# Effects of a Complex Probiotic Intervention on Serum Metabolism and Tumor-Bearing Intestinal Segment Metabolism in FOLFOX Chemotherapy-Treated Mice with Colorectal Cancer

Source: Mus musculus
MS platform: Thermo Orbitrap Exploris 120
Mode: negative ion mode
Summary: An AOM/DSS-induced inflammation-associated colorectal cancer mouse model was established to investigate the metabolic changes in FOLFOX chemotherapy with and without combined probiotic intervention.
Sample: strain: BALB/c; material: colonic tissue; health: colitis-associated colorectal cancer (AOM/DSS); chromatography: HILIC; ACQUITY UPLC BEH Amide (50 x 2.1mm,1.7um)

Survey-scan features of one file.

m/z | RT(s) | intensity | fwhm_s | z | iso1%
697.994 | 200 | 1.0e6 | 3 | - | -
926.963 | 200 | 9.8e5 | 3 | 1 | 29
903.002 | 200 | 9.7e5 | 3 | 1 | 34
594.987 | 200 | 9.5e5 | 3 | - | -
778.990 | 200 | 9.2e5 | 4 | 1 | 37
750.978 | 200 | 7.7e5 | 3 | 2 | 46
553.985 | 200 | 6.9e5 | 5 | 2 | 35
291.006 | 200 | 6.7e5 | 3 | - | -
402.998 | 200 | 6.6e5 | 5 | - | -
533.988 | 200 | 6.3e5 | 9 | - | -
455.012 | 200 | 6.3e5 | 3 | - | -
797.039 | 200 | 6.2e5 | 3 | - | -
803.958 | 200 | 6.0e5 | 3 | 2 | 50
628.474 | 200 | 5.9e5 | 5 | - | -
729.974 | 200 | 5.7e5 | 3 | - | -
733.937 | 200 | 5.5e5 | 6 | - | -
985.006 | 200 | 5.4e5 | 3 | - | -
950.924 | 200 | 5.3e5 | 3 | - | -
802.951 | 200 | 5.3e5 | 11 | - | -
173.017 | 200 | 5.1e5 | 4 | - | -
171.027 | 200 | 5.0e5 | 5 | - | -
884.953 | 200 | 4.9e5 | 6 | 1 | 75
1008.967 | 200 | 4.8e5 | 3 | - | -
635.989 | 200 | 4.6e5 | 3 | - | -
575.492 | 200 | 4.5e5 | 5 | - | -
485.001 | 200 | 4.5e5 | 5 | - | -
122.022 | 200 | 4.5e5 | 11 | - | -
722.458 | 200 | 4.5e5 | 3 | - | -
587.474 | 200 | 4.4e5 | 7 | - | -
774.938 | 200 | 4.3e5 | 3 | - | -
389.999 | 200 | 4.2e5 | 3 | - | -
209.004 | 200 | 4.0e5 | 3 | - | -
616.494 | 200 | 3.9e5 | 5 | - | -
763.459 | 200 | 3.5e5 | 3 | 2 | 96
658.972 | 200 | 3.4e5 | 13 | - | -
82.004 | 200 | 3.4e5 | 4 | - | -
553.009 | 200 | 3.3e5 | 5 | - | -
595.489 | 200 | 3.2e5 | 3 | - | -
860.992 | 200 | 3.0e5 | 5 | - | -
897.944 | 200 | 2.7e5 | 3 | - | -
681.457 | 200 | 2.7e5 | 6 | 2 | 101
567.004 | 200 | 2.4e5 | 5 | - | -
740.973 | 200 | 2.4e5 | 10 | - | -
792.480 | 200 | 2.1e5 | 5 | - | -
155.032 | 200 | 2.1e5 | 6 | - | -
693.437 | 200 | 1.9e5 | 9 | - | -
689.473 | 200 | 1.9e5 | 3 | - | -
472.002 | 200 | 1.8e5 | 5 | - | -
447.033 | 200 | 1.8e5 | 6 | - | -
316.049 | 200 | 1.8e6 | 3 | - | -
246.108 | 200 | 1.8e6 | 3 | - | -
480.054 | 200 | 1.8e6 | 3 | - | -
704.081 | 200 | 1.5e6 | 3 | - | -
562.057 | 200 | 1.4e6 | 3 | - | -
234.046 | 200 | 1.3e6 | 3 | - | -
810.045 | 200 | 1.1e6 | 3 | - | -
564.036 | 200 | 1.1e6 | 3 | 1 | 18
241.091 | 200 | 1.0e6 | 3 | - | -
179.037 | 200 | 9.7e5 | 4 | - | -
446.061 | 200 | 9.5e5 | 3 | - | -
119.016 | 200 | 9.4e5 | 4 | - | -
663.497 | 200 | 8.8e5 | 3 | - | -
892.048 | 200 | 7.4e5 | 2 | - | -
152.044 | 200 | 7.3e5 | 3 | - | -
745.500 | 200 | 7.1e5 | 3 | - | -
482.034 | 200 | 7.1e5 | 3 | - | -
716.479 | 200 | 6.7e5 | 3 | - | -
668.021 | 200 | 6.3e5 | 3 | - | -
622.495 | 200 | 6.0e5 | 3 | - | -
757.481 | 200 | 5.0e5 | 3 | - | -
633.487 | 200 | 4.8e5 | 3 | - | -
834.008 | 200 | 4.7e5 | 3 | - | -
916.008 | 200 | 4.5e5 | 2 | - | -
752.004 | 200 | 4.5e5 | 3 | - | -
750.023 | 200 | 4.3e5 | 3 | - | -
674.489 | 200 | 4.3e5 | 3 | - | -
580.505 | 200 | 4.3e5 | 3 | - | -
255.109 | 200 | 4.1e5 | 6 | - | -
798.482 | 200 | 4.0e5 | 3 | - | -
644.060 | 200 | 3.9e5 | 3 | - | -
663.999 | 200 | 3.4e5 | 3 | - | -
822.976 | 200 | 3.2e5 | 6 | - | -
657.495 | 200 | 3.1e5 | 4 | - | -
581.493 | 200 | 3.1e5 | 4 | - | -
607.470 | 200 | 2.7e5 | 5 | - | -
159.029 | 200 | 2.6e5 | 5 | - | -
673.026 | 200 | 2.3e5 | 5 | - | -
116.972 | 200 | 2.3e5 | 7 | - | -
237.061 | 200 | 2.0e5 | 3 | - | -
337.235 | 200 | 2.0e5 | 7 | - | -
622.997 | 200 | 1.9e5 | 3 | - | -
124.001 | 200 | 1.8e5 | 6 | - | -
753.935 | 200 | 1.7e5 | 6 | - | -
385.234 | 200 | 1.6e5 | 5 | - | -
730.020 | 200 | 1.6e5 | 3 | - | -
102.019 | 200 | 1.6e5 | 6 | - | -
155.001 | 201 | 1.1e6 | 5 | - | -
259.090 | 201 | 1.1e6 | 2 | - | -
364.058 | 201 | 1.0e6 | 3 | - | -
232.093 | 201 | 7.9e5 | 3 | - | -
282.056 | 201 | 7.9e5 | 3 | - | -
528.064 | 201 | 4.8e5 | 3 | - | -
675.477 | 201 | 4.8e5 | 3 | 2 | 43
187.108 | 201 | 4.6e5 | 3 | - | -
166.983 | 201 | 3.6e5 | 3 | - | -
586.018 | 201 | 3.4e5 | 2 | - | -
400.031 | 201 | 2.7e5 | 4 | - | -
610.067 | 201 | 2.3e5 | 3 | - | -
670.003 | 201 | 2.2e5 | 3 | - | -
138.987 | 201 | 2.1e5 | 4 | - | -
363.250 | 201 | 2.0e5 | 7 | - | -
274.039 | 201 | 1.6e5 | 4 | - | -
180.990 | 202 | 1.8e6 | 5 | - | -
172.957 | 202 | 1.5e6 | 3 | - | -
331.042 | 202 | 1.3e6 | 3 | - | -
231.027 | 202 | 1.3e6 | 3 | - | -
154.947 | 202 | 1.2e6 | 3 | - | -
87.008 | 202 | 7.9e5 | 4 | - | -
191.019 | 202 | 7.9e5 | 3 | - | -
281.107 | 202 | 6.5e5 | 8 | - | -
254.006 | 202 | 6.3e5 | 4 | - | -
196.993 | 202 | 5.4e5 | 2 | - | -
173.008 | 202 | 4.6e5 | 3 | - | -
147.029 | 202 | 4.5e5 | 5 | - | -
199.000 | 202 | 4.4e5 | 3 | - | -
285.048 | 202 | 4.3e5 | 3 | - | -
94.980 | 202 | 4.0e5 | 4 | - | -
190.035 | 202 | 3.9e5 | 3 | - | -
171.077 | 202 | 3.4e5 | 2 | - | -
593.474 | 202 | 3.1e5 | 3 | - | -
512.985 | 202 | 2.8e5 | 10 | - | -
284.017 | 202 | 2.7e5 | 7 | - | -
551.484 | 202 | 2.3e5 | 4 | - | -
158.043 | 202 | 2.2e5 | 3 | - | -
604.466 | 202 | 2.0e5 | 3 | - | -
386.040 | 202 | 1.8e5 | 4 | - | -
304.038 | 202 | 1.8e5 | 3 | - | -
775.931 | 202 | 1.7e5 | 9 | - | -
504.016 | 202 | 1.6e5 | 4 | - | -
361.235 | 202 | 1.5e5 | 6 | - | -
75.008 | 202 | 7.5e5 | 3 | - | -
155.020 | 202 | 7.0e5 | 5 | - | -
165.040 | 202 | 5.9e5 | 3 | - | -
692.936 | 202 | 4.5e5 | 11 | - | -
671.932 | 202 | 3.5e5 | 11 | - | -
154.036 | 202 | 3.4e5 | 3 | - | -
116.928 | 202 | 3.1e5 | 11 | - | -
745.917 | 202 | 3.1e5 | 10 | - | -
616.992 | 202 | 1.9e5 | 5 | - | -
233.029 | 202 | 1.9e5 | 2 | - | -
712.931 | 202 | 1.8e5 | 10 | - | -
163.024 | 202 | 1.6e5 | 3 | - | -
505.470 | 202 | 1.4e5 | 13 | - | -
131.034 | 203 | 6.8e5 | 3 | - | -
504.969 | 203 | 5.5e5 | 12 | - | -
786.919 | 203 | 5.2e5 | 9 | 1 | 27
651.935 | 203 | 5.1e5 | 8 | - | -
640.455 | 203 | 2.6e5 | 11 | - | -
112.985 | 203 | 2.3e5 | 5 | - | -
611.435 | 203 | 1.8e5 | 8 | - | -
220.118 | 204 | 1.2e6 | 3 | - | -
131.046 | 204 | 7.2e5 | 3 | - | -
704.916 | 204 | 6.0e5 | 9 | 1 | 25
146.082 | 204 | 3.5e5 | 3 | - | -
347.032 | 204 | 3.0e5 | 3 | - | -
558.452 | 204 | 2.1e5 | 7 | - | -
652.435 | 204 | 1.9e5 | 7 | - | -
716.897 | 204 | 1.8e5 | 6 | 2 | 49
85.029 | 204 | 1.4e6 | 3 | - | -
142.995 | 204 | 3.4e5 | 9 | - | -
316.042 | 204 | 2.7e5 | 5 | - | -
495.944 | 204 | 1.9e5 | 8 | - | -
270.941 | 204 | 1.8e5 | 7 | - | -
201.087 | 204 | 1.8e5 | 2 | - | -
560.907 | 204 | 1.4e5 | 7 | - | -
450.978 | 205 | 1.7e6 | 11 | 1 | 10
532.981 | 205 | 1.7e6 | 14 | - | -
598.952 | 205 | 1.3e6 | 13 | 1 | 15
368.975 | 205 | 1.2e6 | 10 | 1 | 8
286.973 | 205 | 7.3e5 | 9 | - | -
524.965 | 205 | 5.5e5 | 9 | - | -
622.914 | 205 | 5.4e5 | 9 | - | -
434.947 | 205 | 5.1e5 | 9 | - | -
720.948 | 205 | 4.5e5 | 9 | - | -
204.970 | 205 | 4.2e5 | 10 | - | -
536.946 | 205 | 4.0e5 | 8 | - | -
540.911 | 205 | 3.8e5 | 4 | - | -
528.930 | 205 | 3.7e5 | 6 | - | -
663.915 | 205 | 3.4e5 | 7 | - | -
556.942 | 205 | 3.3e5 | 9 | - | -
581.912 | 205 | 3.3e5 | 5 | - | -
352.944 | 205 | 3.2e5 | 9 | - | -
548.927 | 205 | 2.8e5 | 5 | - | -
646.875 | 205 | 2.6e5 | 4 | - | -
826.911 | 205 | 2.1e5 | 8 | - | -
642.910 | 205 | 2.1e5 | 5 | - | -
744.910 | 205 | 2.0e5 | 9 | - | -
675.896 | 205 | 2.0e5 | 7 | - | -
601.907 | 205 | 1.9e5 | 6 | - | -
810.881 | 205 | 1.9e5 | 9 | - | -
757.900 | 205 | 1.7e5 | 7 | - | -
475.948 | 205 | 1.7e5 | 9 | - | -
507.925 | 205 | 1.7e5 | 7 | - | -
634.895 | 205 | 1.6e5 | 7 | - | -
474.939 | 205 | 1.4e5 | 7 | - | -
578.449 | 205 | 1.4e5 | 8 | - | -
516.950 | 206 | 9.6e5 | 9 | 1 | 12
557.951 | 206 | 6.9e5 | 9 | - | -
638.945 | 206 | 5.2e5 | 10 | - | -
577.946 | 206 | 5.1e5 | 9 | - | -
569.932 | 206 | 4.8e5 | 7 | - | -
610.933 | 206 | 4.5e5 | 9 | - | -
589.928 | 206 | 3.4e5 | 8 | - | -
630.930 | 206 | 3.1e5 | 7 | - | -
259.129 | 206 | 2.6e5 | 4 | - | -
483.964 | 206 | 2.6e5 | 13 | 2 | 30
728.877 | 206 | 2.2e5 | 7 | - | -
908.913 | 206 | 1.5e5 | 7 | - | -
683.910 | 206 | 1.4e5 | 6 | - | -
525.467 | 206 | 1.4e5 | 7 | - | -
173.093 | 206 | 1.4e5 | 5 | - | -
662.907 | 206 | 1.4e5 | 9 | - | -
121.029 | 206 | 8.2e5 | 4 | - | -
202.083 | 206 | 4.4e5 | 4 | - | -
566.468 | 206 | 2.3e5 | 11 | - | -
249.996 | 206 | 2.0e5 | 3 | - | -
517.451 | 206 | 1.4e5 | 9 | 2 | 77
145.970 | 206 | 1.3e5 | 9 | - | -
239.076 | 207 | 6.9e5 | 4 | - | -
232.093 | 207 | 5.1e5 | 5 | - | -
241.093 | 207 | 2.9e5 | 7 | - | -
599.454 | 207 | 2.4e5 | 11 | - | -
225.098 | 207 | 2.3e5 | 3 | - | -
402.036 | 207 | 2.2e5 | 3 | - | -
242.051 | 207 | 2.1e5 | 3 | - | -
573.954 | 207 | 1.6e5 | 7 | - | -
594.958 | 207 | 1.5e5 | 8 | - | -
565.938 | 207 | 1.4e5 | 8 | - | -
798.900 | 207 | 1.4e5 | 6 | - | -
156.027 | 208 | 9.4e5 | 3 | - | -
101.980 | 208 | 4.8e5 | 11 | - | -
309.039 | 208 | 2.1e5 | 3 | - | -
320.033 | 208 | 2.0e5 | 3 | - | -
238.030 | 208 | 1.9e5 | 3 | - | -
100.985 | 208 | 1.7e5 | 11 | - | -
161.056 | 208 | 6.2e5 | 3 | - | -
194.905 | 208 | 2.0e5 | 7 | - | -
243.123 | 209 | 4.4e5 | 3 | - | -
630.959 | 209 | 1.8e5 | 9 | - | -
606.939 | 209 | 1.5e5 | 7 | - | -
246.033 | 209 | 1.5e5 | 3 | - | -
614.929 | 209 | 1.5e5 | 6 | - | -
426.960 | 210 | 2.8e5 | 9 | - | -
164.038 | 210 | 2.0e5 | 4 | - | -
495.964 | 210 | 1.5e5 | 7 | - | -
101.024 | 210 | 1.7e6 | 3 | - | -
218.077 | 210 | 8.5e5 | 3 | - | -
105.037 | 210 | 7.4e5 | 3 | - | -
548.955 | 210 | 2.2e5 | 9 | - | -
248.998 | 210 | 2.1e5 | 3 | - | -
466.952 | 210 | 2.0e5 | 8 | - | -
331.001 | 210 | 1.4e5 | 3 | - | -
384.949 | 210 | 1.4e5 | 10 | - | -
590.965 | 211 | 3.4e5 | 10 | 1 | 15
344.957 | 211 | 2.7e5 | 10 | - | -
204.033 | 211 | 2.4e5 | 3 | - | -
202.072 | 211 | 2.1e5 | 2 | - | -
262.056 | 211 | 1.8e5 | 3 | - | -
429.992 | 211 | 1.3e5 | 9 | - | -
161.045 | 212 | 1.6e6 | 3 | 1 | 6
390.100 | 212 | 4.9e5 | 3 | - | -
273.119 | 212 | 2.8e5 | 3 | - | -
472.104 | 212 | 2.1e5 | 3 | - | -
301.043 | 212 | 1.4e5 | 3 | - | -
228.098 | 212 | 1.3e5 | 4 | - | -
495.055 | 212 | 6.8e5 | 5 | 1 | 13
579.037 | 212 | 4.2e5 | 3 | 1 | 23
497.034 | 212 | 3.5e5 | 3 | - | -
661.039 | 212 | 3.4e5 | 3 | - | -
577.057 | 212 | 3.2e5 | 3 | - | -
207.050 | 212 | 2.5e5 | 3 | - | -
637.078 | 212 | 2.4e5 | 3 | - | -
519.016 | 212 | 2.0e5 | 3 | - | -
601.018 | 212 | 1.9e5 | 3 | - | -
555.190 | 212 | 1.6e5 | 4 | - | -
571.129 | 212 | 1.5e5 | 3 | - | -
683.022 | 212 | 1.5e5 | 3 | - | -
511.028 | 212 | 1.4e5 | 9 | - | -
167.043 | 213 | 1.8e6 | 3 | 1 | 5
249.046 | 213 | 1.7e6 | 4 | 1 | 8
391.070 | 213 | 1.6e6 | 4 | 1 | 12
309.067 | 213 | 1.4e6 | 4 | 1 | 8
473.073 | 213 | 1.1e6 | 5 | 1 | 14
127.051 | 213 | 1.1e6 | 3 | - | -
413.052 | 213 | 1.0e6 | 4 | 1 | 13
395.115 | 213 | 1.0e6 | 3 | 1 | 17
477.117 | 213 | 9.1e5 | 3 | 1 | 15
331.049 | 213 | 8.3e5 | 3 | - | -
559.120 | 213 | 6.7e5 | 3 | - | -
499.099 | 213 | 4.9e5 | 3 | - | -
555.075 | 213 | 4.8e5 | 4 | 1 | 18
417.096 | 213 | 4.3e5 | 2 | - | -
335.094 | 213 | 4.0e5 | 2 | - | -
371.041 | 213 | 3.7e5 | 4 | - | -
202.083 | 213 | 3.7e5 | 3 | - | -
581.102 | 213 | 3.6e5 | 3 | - | -
563.165 | 213 | 3.5e5 | 2 | - | -
289.038 | 213 | 3.2e5 | 5 | - | -
641.124 | 213 | 3.1e5 | 2 | - | -
286.101 | 213 | 2.8e5 | 3 | - | -
528.203 | 213 | 2.7e5 | 3 | - | -
319.077 | 213 | 2.7e5 | 3 | - | -
229.043 | 213 | 2.2e5 | 3 | - | -
146.059 | 213 | 2.0e5 | 3 | - | -
265.020 | 213 | 1.9e5 | 7 | - | -
747.087 | 213 | 1.8e5 | 3 | - | -
347.022 | 213 | 1.7e5 | 7 | - | -
429.025 | 213 | 1.7e5 | 9 | - | -
320.055 | 213 | 1.6e5 | 9 | - | -
723.127 | 213 | 1.5e5 | 2 | - | -
337.088 | 213 | 1.5e5 | 3 | - | -
102.056 | 214 | 6.0e5 | 3 | - | -
346.053 | 214 | 2.1e5 | 6 | - | -
282.120 | 214 | 1.9e5 | 4 | - | -
231.059 | 214 | 1.3e6 | 4 | 1 | 6
299.096 | 214 | 1.0e6 | 3 | 1 | 9
186.038 | 214 | 9.2e5 | 6 | 1 | 6
432.046 | 214 | 2.7e5 | 7 | - | -
350.043 | 214 | 2.6e5 | 5 | - | -
197.006 | 214 | 2.6e5 | 3 | - | -
463.102 | 214 | 2.4e5 | 4 | - | -
518.094 | 214 | 2.1e5 | 3 | - | -
144.027 | 214 | 2.1e5 | 5 | - | -
108.093 | 214 | 2.0e5 | 3 | - | -
142.998 | 214 | 1.8e5 | 7 | - | -
514.049 | 214 | 1.7e5 | 5 | - | -
436.091 | 214 | 1.7e5 | 3 | - | -
381.099 | 214 | 1.7e5 | 4 | - | -
289.114 | 214 | 1.5e5 | 3 | - | -
208.020 | 214 | 1.5e5 | 5 | - | -
278.051 | 214 | 1.4e5 | 5 | - | -
296.061 | 214 | 1.3e5 | 5 | - | -
216.023 | 215 | 1.5e6 | 6 | - | -
258.070 | 215 | 7.3e5 | 5 | - | -
213.048 | 215 | 6.5e5 | 7 | - | -
259.104 | 215 | 5.7e5 | 3 | - | -
245.113 | 215 | 4.8e5 | 3 | - | -
235.030 | 215 | 3.0e5 | 7 | - | -
377.054 | 215 | 2.8e5 | 7 | - | -
459.057 | 215 | 2.5e5 | 5 | - | -
317.034 | 215 | 2.2e5 | 5 | - | -
399.036 | 215 | 2.1e5 | 6 | - | -
295.051 | 215 | 2.1e5 | 6 | - | -
285.081 | 215 | 2.0e5 | 3 | - | -
372.025 | 215 | 1.8e5 | 7 | - | -
545.105 | 215 | 1.6e5 | 4 | - | -
481.039 | 215 | 1.5e5 | 5 | - | -
454.028 | 215 | 1.5e5 | 7 | - | -
211.083 | 216 | 3.8e5 | 4 | - | -
218.066 | 216 | 3.4e5 | 3 | - | -
153.027 | 216 | 1.5e5 | 5 | - | -
197.033 | 216 | 1.0e6 | 3 | - | -
445.130 | 216 | 5.3e5 | 9 | 1 | 15
188.067 | 217 | 7.6e5 | 4 | - | -
145.050 | 217 | 3.0e5 | 4 | - | -
236.004 | 217 | 2.7e5 | 14 | - | -
243.061 | 217 | 1.8e5 | 3 | - | -
245.075 | 217 | 1.7e5 | 7 | - | -
273.044 | 217 | 1.3e5 | 3 | - | -
241.011 | 218 | 1.9e5 | 3 | - | -
77.054 | 218 | 8.5e5 | 3 | - | -
254.014 | 218 | 7.7e5 | 11 | - | -
231.098 | 218 | 4.6e5 | 3 | - | -
120.038 | 218 | 2.8e5 | 3 | - | -
418.119 | 218 | 2.5e5 | 3 | - | -
415.144 | 218 | 1.9e5 | 3 | - | -
102.027 | 218 | 1.8e5 | 4 | - | -
404.103 | 219 | 1.3e6 | 3 | - | -
131.034 | 219 | 1.2e6 | 3 | - | -
495.168 | 219 | 9.1e5 | 3 | 1 | 21
262.954 | 219 | 2.6e5 | 15 | - | -
221.003 | 219 | 2.4e5 | 3 | - | -
341.107 | 219 | 2.2e5 | 7 | 1 | 26
365.030 | 219 | 1.9e5 | 6 | - | -
381.007 | 219 | 1.7e5 | 6 | - | -
215.032 | 220 | 1.1e6 | 2 | - | -
324.049 | 220 | 4.0e5 | 2 | - | -
283.028 | 220 | 3.7e5 | 5 | - | -
120.029 | 220 | 3.5e5 | 4 | - | -
487.176 | 220 | 3.1e5 | 5 | 1 | 21
217.029 | 220 | 3.0e5 | 3 | - | -
446.150 | 220 | 2.8e5 | 4 | - | -
346.030 | 220 | 2.2e5 | 2 | - | -
264.024 | 220 | 2.0e5 | 3 | - | -
299.005 | 220 | 1.8e5 | 7 | - | -
383.113 | 220 | 1.8e5 | 3 | - | -
321.079 | 220 | 1.8e5 | 2 | - | -
164.071 | 220 | 1.7e5 | 117 | - | -
473.161 | 220 | 1.7e5 | 3 | - | -
73.029 | 220 | 1.7e6 | 5 | 1 | 4
